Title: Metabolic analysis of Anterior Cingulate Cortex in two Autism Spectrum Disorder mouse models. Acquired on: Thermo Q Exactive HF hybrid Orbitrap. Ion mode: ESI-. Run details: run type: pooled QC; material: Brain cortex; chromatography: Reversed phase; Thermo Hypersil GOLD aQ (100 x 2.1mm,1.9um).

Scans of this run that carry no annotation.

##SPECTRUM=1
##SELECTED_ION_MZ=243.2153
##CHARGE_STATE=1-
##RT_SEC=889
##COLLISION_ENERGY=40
(101.0433,2)
(103.9882,2)
(108.1323,2)
(118.9285,2)
(136.9865,2)
(141.9284,6)
(142.9252,11)
(227.1841,11)
(243.2155,100)

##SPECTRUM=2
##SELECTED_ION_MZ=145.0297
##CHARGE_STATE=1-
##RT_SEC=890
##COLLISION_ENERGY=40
(56.2234,52)
(64.2803,58)
(71.8336,51)
(100.6214,52)
(145.0299,100)

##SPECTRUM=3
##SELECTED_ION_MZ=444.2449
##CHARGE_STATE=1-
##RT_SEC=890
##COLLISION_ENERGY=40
(67.0263,4)
(80.9650,5)
(302.2870,10)
(380.8849,5)
(386.8796,5)
(418.1002,5)
(444.2446,100)

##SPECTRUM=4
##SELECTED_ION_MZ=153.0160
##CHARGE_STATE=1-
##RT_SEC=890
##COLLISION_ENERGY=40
(78.9594,56)
(96.9698,5)
(133.0096,100)
(153.0160,20)

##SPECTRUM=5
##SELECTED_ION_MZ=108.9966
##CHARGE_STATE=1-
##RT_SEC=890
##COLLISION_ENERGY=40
(60.9755,6)
(76.9703,100)
(90.9863,7)
(94.9810,20)
(108.9967,28)

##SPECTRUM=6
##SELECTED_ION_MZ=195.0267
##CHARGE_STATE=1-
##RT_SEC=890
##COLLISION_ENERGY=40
(65.0018,32)
(131.0147,73)
(132.0137,100)
(163.0241,58)
(175.0233,62)
(176.0203,47)
(181.0355,43)

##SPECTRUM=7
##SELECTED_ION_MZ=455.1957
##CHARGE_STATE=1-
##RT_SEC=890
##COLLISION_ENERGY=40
(59.0140,100)
(93.0582,20)
(209.8992,22)
(279.2324,51)
(302.3000,46)

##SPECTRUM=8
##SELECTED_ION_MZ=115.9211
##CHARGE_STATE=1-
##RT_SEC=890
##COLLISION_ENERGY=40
(99.9261,39)
(100.9262,1)
(115.9210,100)

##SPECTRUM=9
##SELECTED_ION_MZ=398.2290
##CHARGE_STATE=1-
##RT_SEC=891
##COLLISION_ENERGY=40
(59.0139,64)
(115.9211,100)
(140.0179,15)
(164.9584,17)

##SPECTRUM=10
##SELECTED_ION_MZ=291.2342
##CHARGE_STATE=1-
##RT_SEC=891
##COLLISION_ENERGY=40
(67.9178,16)
(127.0481,14)
(161.1359,16)
(291.2338,100)

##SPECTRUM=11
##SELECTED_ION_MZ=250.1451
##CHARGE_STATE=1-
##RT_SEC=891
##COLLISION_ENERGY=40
(173.0053,4)
(218.1206,7)
(222.7614,4)
(250.1454,100)

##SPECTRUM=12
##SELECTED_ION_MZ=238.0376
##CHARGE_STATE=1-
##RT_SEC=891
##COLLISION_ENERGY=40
(51.4768,14)
(59.0140,100)
(60.0173,14)
(64.9007,12)
(82.6661,13)
(116.6428,12)

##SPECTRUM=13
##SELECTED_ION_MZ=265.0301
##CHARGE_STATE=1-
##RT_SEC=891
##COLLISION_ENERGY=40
(59.0138,11)
(96.9603,31)
(131.0141,21)
(133.0097,100)
(204.7584,11)
(221.0241,24)
(247.0210,16)
(265.0302,19)

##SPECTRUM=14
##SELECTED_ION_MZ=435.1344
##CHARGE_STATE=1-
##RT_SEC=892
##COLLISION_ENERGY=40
(68.0649,3)
(78.9593,59)
(96.9698,6)
(140.8695,2)
(152.9963,100)
(171.0070,3)
(179.0121,2)
(237.8706,6)
(238.8787,2)
(245.7456,2)
(255.2337,48)
(265.9380,3)
(288.2049,2)
(302.2755,3)
(302.3068,3)
(405.1238,3)
(429.9387,3)
(435.1365,28)

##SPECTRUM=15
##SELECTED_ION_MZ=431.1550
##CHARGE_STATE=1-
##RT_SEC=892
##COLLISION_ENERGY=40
(78.9592,65)
(91.0941,13)
(103.9881,12)
(116.9287,100)
(121.0656,19)
(142.9255,77)
(152.9963,88)
(160.9360,85)
(197.7815,14)
(199.2112,12)
(234.0883,11)
(302.3016,14)
(343.1374,22)
(343.7950,13)
(353.1544,14)
(365.9037,12)
(387.1486,28)
(431.1536,36)

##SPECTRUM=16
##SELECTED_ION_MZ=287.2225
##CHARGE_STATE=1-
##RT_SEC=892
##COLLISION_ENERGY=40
(50.0810,87)
(66.8511,92)
(72.3931,91)
(90.2107,100)
(165.5804,83)
(200.2313,97)

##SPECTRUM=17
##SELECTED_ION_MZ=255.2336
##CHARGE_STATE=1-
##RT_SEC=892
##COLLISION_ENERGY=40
(63.8076,1)
(255.2335,100)

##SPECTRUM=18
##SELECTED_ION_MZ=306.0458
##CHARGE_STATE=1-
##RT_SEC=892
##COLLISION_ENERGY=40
(130.0173,28)
(131.0151,28)
(172.9428,26)
(174.0244,81)
(175.0203,43)
(184.0036,24)
(206.8007,23)
(288.0346,100)

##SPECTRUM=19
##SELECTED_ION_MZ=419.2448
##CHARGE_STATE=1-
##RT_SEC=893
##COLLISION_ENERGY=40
(129.9394,55)
(149.1075,58)
(219.9917,62)
(302.2950,79)
(347.7976,57)
(387.2773,81)
(405.2132,100)

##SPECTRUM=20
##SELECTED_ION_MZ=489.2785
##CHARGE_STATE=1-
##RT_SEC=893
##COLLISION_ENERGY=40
(62.0679,2)
(82.0777,2)
(131.0149,3)
(205.1603,2)
(227.8223,2)
(267.0798,7)
(283.1112,100)
(300.0765,4)
(302.2995,3)

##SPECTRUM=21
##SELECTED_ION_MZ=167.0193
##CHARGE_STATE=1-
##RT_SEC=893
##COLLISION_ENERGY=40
(87.9074,22)
(134.9927,39)
(147.0255,100)
(153.0036,47)

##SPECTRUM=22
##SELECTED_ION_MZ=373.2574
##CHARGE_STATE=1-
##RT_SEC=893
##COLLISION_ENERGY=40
(129.0219,100)
(255.2358,63)
(302.2818,56)

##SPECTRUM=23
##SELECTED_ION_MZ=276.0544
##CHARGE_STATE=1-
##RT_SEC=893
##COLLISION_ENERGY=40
(96.8761,39)
(105.8936,31)
(130.0176,100)
(131.0144,100)
(143.9456,32)
(145.0303,68)

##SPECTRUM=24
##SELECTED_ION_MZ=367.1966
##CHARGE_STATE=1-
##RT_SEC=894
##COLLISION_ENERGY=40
(70.9635,80)
(209.8428,87)
(223.1965,90)
(225.0592,100)
(290.7712,79)

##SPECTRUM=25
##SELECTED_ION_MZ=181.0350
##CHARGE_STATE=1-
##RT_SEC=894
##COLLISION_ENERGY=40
(61.9635,21)
(134.0500,22)
(149.0094,100)
(167.0195,67)

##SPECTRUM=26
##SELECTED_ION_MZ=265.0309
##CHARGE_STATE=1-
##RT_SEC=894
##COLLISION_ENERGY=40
(96.9600,16)
(131.0141,17)
(133.0095,100)
(146.8173,9)
(221.0238,28)
(265.0300,30)

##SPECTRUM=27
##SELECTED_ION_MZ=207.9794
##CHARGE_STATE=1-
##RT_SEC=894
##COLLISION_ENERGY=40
(59.0140,100)
(67.0522,16)
(91.9231,14)
(101.1283,21)
(178.9110,40)

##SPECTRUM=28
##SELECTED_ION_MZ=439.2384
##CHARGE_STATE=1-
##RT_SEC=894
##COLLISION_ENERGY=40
(78.9594,72)
(79.9577,75)
(80.9638,59)
(209.2073,65)
(244.8992,58)
(302.2777,67)
(302.3100,100)

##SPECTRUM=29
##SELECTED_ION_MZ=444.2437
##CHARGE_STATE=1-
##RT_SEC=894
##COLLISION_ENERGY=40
(59.0138,9)
(85.9593,8)
(302.3054,11)
(426.0271,10)
(431.7987,9)
(444.2441,100)

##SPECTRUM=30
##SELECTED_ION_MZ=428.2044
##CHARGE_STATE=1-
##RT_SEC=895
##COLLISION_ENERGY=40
(67.0744,23)
(88.9275,24)
(114.9108,23)
(168.9631,63)
(169.9624,44)
(182.9785,100)
(183.9786,54)
(218.9897,25)
(291.0282,25)
(303.8286,22)
(364.1467,25)
(396.1782,42)
(425.6708,25)

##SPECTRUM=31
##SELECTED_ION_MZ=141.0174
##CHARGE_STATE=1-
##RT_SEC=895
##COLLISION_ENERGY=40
(54.0741,17)
(59.0140,100)
(115.0369,17)
(134.8649,20)

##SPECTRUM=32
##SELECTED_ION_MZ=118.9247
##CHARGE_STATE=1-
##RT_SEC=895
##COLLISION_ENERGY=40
(57.0438,1)
(99.9258,2)
(101.9244,5)
(118.9246,100)

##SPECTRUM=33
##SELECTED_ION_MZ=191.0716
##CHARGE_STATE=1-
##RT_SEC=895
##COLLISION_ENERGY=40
(58.9948,39)
(59.0140,100)
(108.9966,45)
(148.9398,34)
(159.0459,47)

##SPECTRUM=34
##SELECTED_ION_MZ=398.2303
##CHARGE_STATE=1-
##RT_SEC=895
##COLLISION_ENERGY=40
(59.0141,100)
(61.9346,19)
(84.9484,17)
(99.9262,36)
(221.7470,20)

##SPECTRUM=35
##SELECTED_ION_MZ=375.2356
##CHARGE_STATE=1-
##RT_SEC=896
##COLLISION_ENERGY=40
(101.0541,7)
(129.0216,9)
(130.0173,12)
(131.0138,100)
(255.2326,15)
(276.3413,8)
(302.2987,14)
(375.2334,10)

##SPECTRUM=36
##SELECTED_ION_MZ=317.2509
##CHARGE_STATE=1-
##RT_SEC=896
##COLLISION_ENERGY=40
(58.9253,18)
(66.9084,18)
(94.9539,17)
(101.1301,19)
(116.9288,32)
(302.2809,32)
(302.3133,19)
(317.2497,100)

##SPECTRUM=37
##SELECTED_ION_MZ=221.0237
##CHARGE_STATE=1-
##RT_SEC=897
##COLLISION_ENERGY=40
(87.0063,3)
(88.0058,2)
(89.0026,10)
(117.9143,2)
(177.0188,2)
(221.0238,100)

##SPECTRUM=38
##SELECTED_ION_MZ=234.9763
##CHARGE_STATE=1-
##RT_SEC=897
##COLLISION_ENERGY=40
(59.0140,100)
(148.9391,5)
(190.9862,2)
(207.9526,5)
(234.9762,3)

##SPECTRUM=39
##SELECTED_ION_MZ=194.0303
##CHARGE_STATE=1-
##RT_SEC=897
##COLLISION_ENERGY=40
(59.0138,48)
(130.0181,100)
(131.0149,47)
(160.2097,44)

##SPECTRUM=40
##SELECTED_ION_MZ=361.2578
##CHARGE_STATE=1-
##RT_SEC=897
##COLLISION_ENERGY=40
(80.9558,8)
(104.0204,9)
(105.0174,100)
(149.1030,9)
(255.2341,54)
(302.2998,13)

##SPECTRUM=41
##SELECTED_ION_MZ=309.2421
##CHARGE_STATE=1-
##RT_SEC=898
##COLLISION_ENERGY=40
(255.2337,100)
(255.2789,2)
(295.2264,12)
(302.2701,2)
(309.2407,13)

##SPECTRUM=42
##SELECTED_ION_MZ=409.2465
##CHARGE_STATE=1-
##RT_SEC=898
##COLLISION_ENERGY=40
(58.0246,8)
(59.0140,89)
(78.9592,55)
(82.9079,7)
(94.9817,8)
(95.0941,8)
(96.9703,9)
(115.9209,35)
(130.9445,22)
(131.0137,13)
(152.9964,100)
(165.0044,12)
(240.0915,8)
(255.2340,9)
(302.2966,16)
(357.8075,8)

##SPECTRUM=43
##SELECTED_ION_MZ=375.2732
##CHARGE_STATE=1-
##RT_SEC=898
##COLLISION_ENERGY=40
(80.9530,12)
(117.0366,73)
(119.0313,10)
(130.0168,21)
(130.1263,13)
(131.0139,100)
(149.1099,16)
(177.8502,12)
(255.2336,39)
(301.0471,12)

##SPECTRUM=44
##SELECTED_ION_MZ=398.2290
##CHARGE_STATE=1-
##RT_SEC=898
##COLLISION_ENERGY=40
(59.0140,100)
(66.0592,16)
(67.8827,16)
(99.9259,82)
(141.9371,35)
(154.9474,20)
(338.1567,20)

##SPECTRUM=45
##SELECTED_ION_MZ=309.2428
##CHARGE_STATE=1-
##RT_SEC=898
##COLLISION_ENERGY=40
(255.2338,100)
(295.2253,10)
(302.2937,2)
(309.2414,12)

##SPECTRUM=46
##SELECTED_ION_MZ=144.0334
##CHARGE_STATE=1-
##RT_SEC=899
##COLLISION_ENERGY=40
(80.9571,36)
(90.0419,29)
(99.9262,100)
(129.8919,33)
(144.0334,49)

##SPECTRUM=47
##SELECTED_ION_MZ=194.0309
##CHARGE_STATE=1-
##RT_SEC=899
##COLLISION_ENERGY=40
(76.8897,24)
(77.8908,24)
(130.0175,100)
(131.0147,80)

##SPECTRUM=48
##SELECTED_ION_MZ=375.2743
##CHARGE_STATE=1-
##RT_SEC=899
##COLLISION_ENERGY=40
(69.0968,8)
(81.1044,8)
(99.9266,12)
(100.9253,9)
(101.0569,10)
(114.8464,8)
(117.0367,100)
(131.0146,15)
(255.2336,17)
(302.2850,12)

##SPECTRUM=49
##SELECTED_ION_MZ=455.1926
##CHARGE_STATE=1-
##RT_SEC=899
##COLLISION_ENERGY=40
(59.0140,4)
(99.9261,67)
(100.9264,3)
(115.9210,22)
(116.9289,4)
(125.9338,2)
(126.9304,35)
(142.9250,8)
(143.9334,3)
(158.9205,11)
(198.9527,4)
(199.9610,2)
(200.9678,2)
(255.2344,2)
(455.1924,100)

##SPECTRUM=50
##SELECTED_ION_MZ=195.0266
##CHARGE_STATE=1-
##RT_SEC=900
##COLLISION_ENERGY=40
(59.0142,16)
(62.9713,10)
(131.0145,100)
(132.0133,58)
(133.0099,24)
(162.9379,10)
(163.0247,10)
(175.0224,44)
(176.0204,12)
(177.0177,41)
(185.2271,10)
(195.0303,12)

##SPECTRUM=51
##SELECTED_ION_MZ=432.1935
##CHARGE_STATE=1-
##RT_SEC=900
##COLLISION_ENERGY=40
(59.0140,73)
(67.0456,5)
(79.8688,4)
(91.9319,6)
(95.9988,5)
(107.0032,4)
(116.9215,8)
(117.9192,13)
(175.0244,5)
(176.0198,80)
(249.1806,5)
(255.2337,84)
(256.2365,24)
(388.2055,10)
(398.9753,5)
(432.1945,100)

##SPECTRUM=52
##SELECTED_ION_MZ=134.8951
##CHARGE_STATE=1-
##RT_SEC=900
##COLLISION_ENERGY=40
(64.9292,1)
(90.0886,1)
(99.9261,5)
(134.8950,100)

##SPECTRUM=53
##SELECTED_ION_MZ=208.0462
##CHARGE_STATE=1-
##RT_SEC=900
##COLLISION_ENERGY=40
(59.0141,100)
(79.8718,13)
(130.0178,18)
(178.9120,42)

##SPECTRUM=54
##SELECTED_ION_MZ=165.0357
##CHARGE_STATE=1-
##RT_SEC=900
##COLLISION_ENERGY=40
(74.9910,10)
(91.0223,4)
(93.0016,4)
(118.9241,6)
(145.0300,69)
(146.0292,16)
(149.0099,100)
(150.0102,4)

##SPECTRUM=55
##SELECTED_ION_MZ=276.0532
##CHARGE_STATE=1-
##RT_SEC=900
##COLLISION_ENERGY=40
(50.0735,8)
(59.9447,7)
(101.1227,11)
(130.0175,91)
(131.0140,100)
(144.0334,34)
(145.0295,28)
(185.2215,7)
(232.0473,30)
(233.0448,12)
(244.0280,11)
(258.0445,14)
(276.0545,44)

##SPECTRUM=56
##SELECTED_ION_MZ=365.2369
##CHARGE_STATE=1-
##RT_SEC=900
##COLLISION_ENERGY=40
(58.9295,44)
(109.0087,72)
(158.8563,48)
(165.1202,49)
(209.1769,51)
(277.8623,54)
(302.2946,100)
(332.2617,56)
(365.2421,64)

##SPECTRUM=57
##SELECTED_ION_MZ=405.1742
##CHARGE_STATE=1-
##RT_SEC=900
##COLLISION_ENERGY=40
(84.8852,3)
(99.9261,100)
(100.9335,5)
(115.9210,48)
(116.9290,99)
(160.0161,3)
(195.2166,4)
(255.2355,5)
(256.2376,4)
(302.2727,4)
(302.3073,3)
(401.1448,5)
(405.1741,74)

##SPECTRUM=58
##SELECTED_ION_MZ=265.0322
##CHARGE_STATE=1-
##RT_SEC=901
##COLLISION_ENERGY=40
(74.0882,3)
(96.9602,20)
(131.0141,21)
(132.0136,6)
(133.0094,100)
(134.0086,8)
(221.0238,23)
(245.0253,5)
(247.0190,7)
(265.0315,33)

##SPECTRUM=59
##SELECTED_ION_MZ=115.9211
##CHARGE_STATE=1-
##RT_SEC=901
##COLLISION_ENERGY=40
(99.9261,39)
(100.9262,1)
(115.9210,100)

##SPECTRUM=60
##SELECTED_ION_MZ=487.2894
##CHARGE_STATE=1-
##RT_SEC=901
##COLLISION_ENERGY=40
(117.0367,4)
(130.0177,17)
(131.0141,100)
(132.0133,18)
(242.9461,2)
(421.0595,2)
(487.2892,2)

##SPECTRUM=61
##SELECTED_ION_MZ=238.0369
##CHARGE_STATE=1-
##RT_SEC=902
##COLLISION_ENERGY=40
(59.0140,100)
(79.9191,16)
(108.7570,17)
(131.6891,16)
(164.7027,19)

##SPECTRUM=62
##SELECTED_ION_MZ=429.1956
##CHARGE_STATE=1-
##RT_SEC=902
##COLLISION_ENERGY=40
(99.9261,6)
(100.9339,4)
(115.9210,100)
(116.9290,8)
(172.9549,6)
(429.1953,6)

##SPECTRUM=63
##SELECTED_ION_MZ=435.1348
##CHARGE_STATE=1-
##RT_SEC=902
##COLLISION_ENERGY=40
(59.0140,4)
(78.9593,21)
(99.9258,5)
(152.9962,36)
(177.9030,5)
(233.9115,9)
(235.8926,5)
(236.8627,11)
(236.8964,4)
(237.8710,18)
(255.2329,7)
(265.9380,20)
(302.2836,6)
(347.3537,4)
(387.1118,4)
(405.1212,12)
(420.1104,6)
(435.1341,100)

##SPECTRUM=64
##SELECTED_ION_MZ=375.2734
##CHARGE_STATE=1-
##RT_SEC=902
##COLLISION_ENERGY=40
(99.9259,35)
(117.0368,100)
(129.8915,15)
(255.2336,33)
(373.3523,13)

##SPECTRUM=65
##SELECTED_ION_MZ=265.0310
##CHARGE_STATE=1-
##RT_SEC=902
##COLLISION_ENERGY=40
(59.8958,2)
(96.9604,23)
(131.0142,25)
(132.0129,8)
(133.0094,100)
(134.0094,6)
(155.0121,3)
(162.9159,3)
(189.0444,3)
(221.0231,25)
(245.0238,4)
(247.0207,10)
(265.0319,23)

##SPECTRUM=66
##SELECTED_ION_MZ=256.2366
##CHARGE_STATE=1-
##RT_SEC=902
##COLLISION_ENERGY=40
(64.0585,1)
(64.0628,1)
(256.2369,100)

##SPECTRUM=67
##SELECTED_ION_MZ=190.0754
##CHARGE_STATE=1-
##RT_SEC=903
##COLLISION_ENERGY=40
(57.9982,20)
(58.9948,100)
(158.0489,12)

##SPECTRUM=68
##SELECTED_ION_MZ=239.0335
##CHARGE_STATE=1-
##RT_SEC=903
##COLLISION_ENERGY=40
(59.0140,64)
(131.8485,10)
(194.2173,10)
(223.0287,100)

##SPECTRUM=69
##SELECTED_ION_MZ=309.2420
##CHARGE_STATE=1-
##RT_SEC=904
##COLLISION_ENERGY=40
(96.9600,3)
(177.0161,2)
(255.2338,100)
(291.0202,3)
(295.2259,14)
(309.2418,13)

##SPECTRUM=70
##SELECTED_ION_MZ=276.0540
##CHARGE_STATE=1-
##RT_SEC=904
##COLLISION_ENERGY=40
(115.8856,9)
(130.0175,91)
(131.0140,100)
(132.8498,9)
(144.0337,29)
(145.0297,39)
(232.0477,35)
(233.0423,16)
(258.0439,15)
(276.0562,38)

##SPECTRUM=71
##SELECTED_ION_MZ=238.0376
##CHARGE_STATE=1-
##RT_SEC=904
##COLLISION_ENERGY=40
(51.9983,13)
(59.0140,100)
(60.0173,20)
(80.9610,16)

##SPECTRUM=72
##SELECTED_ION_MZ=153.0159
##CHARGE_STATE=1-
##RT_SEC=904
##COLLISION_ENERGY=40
(133.0096,100)
(153.0159,19)

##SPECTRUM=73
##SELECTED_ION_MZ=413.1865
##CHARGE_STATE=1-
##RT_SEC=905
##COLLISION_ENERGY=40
(131.0171,7)
(154.9476,25)
(168.9634,100)
(186.9733,9)
(281.2499,6)
(363.1512,2)
(381.1595,4)
(413.1846,14)

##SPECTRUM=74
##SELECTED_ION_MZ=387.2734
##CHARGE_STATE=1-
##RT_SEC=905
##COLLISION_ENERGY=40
(99.9258,16)
(105.0174,100)
(116.9291,35)
(214.7598,10)
(281.2492,66)
(302.2983,16)
(305.2487,20)
(352.3837,9)
